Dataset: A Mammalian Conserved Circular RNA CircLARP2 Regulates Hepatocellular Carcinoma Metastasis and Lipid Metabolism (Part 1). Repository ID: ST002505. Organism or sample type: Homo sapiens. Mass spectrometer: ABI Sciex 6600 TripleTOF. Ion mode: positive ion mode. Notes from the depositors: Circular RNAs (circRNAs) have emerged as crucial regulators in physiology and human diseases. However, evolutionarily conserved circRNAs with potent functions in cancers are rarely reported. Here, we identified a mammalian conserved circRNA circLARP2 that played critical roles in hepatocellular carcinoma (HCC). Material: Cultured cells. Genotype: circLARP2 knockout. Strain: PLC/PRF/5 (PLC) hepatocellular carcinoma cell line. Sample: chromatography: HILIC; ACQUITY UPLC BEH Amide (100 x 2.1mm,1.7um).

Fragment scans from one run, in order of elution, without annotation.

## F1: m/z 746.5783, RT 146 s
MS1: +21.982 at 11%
746.580 (90), 184.072 (100)

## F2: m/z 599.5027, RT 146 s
599.505 (100), 313.278 (47), 313.271 (62), 239.234 (16), 217.153 (16), 203.180 (16), 119.084 (16), 95.078 (16)

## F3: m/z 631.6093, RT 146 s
599.512 (100), 140.135 (100)

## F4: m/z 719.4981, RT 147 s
578.528 (4), 185.075 (16), 184.074 (100)

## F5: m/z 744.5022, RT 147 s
603.537 (51), 184.072 (100)

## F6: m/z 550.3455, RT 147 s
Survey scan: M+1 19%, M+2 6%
550.353 (16), 221.087 (16), 184.076 (100)

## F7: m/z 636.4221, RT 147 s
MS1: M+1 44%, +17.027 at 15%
636.431 (33), 636.417 (55), 495.390 (11), 184.078 (100), 133.089 (22), 86.090 (11)

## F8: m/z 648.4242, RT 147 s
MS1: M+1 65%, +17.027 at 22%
184.068 (100)

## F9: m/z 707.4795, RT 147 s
185.076 (14), 184.074 (100)

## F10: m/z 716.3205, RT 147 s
657.396 (4), 575.507 (100), 184.074 (87)

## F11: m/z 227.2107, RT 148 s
181.087 (100), 93.069 (100), 69.067 (100), 55.054 (100)

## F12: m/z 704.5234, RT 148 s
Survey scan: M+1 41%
704.532 (56), 184.072 (100)
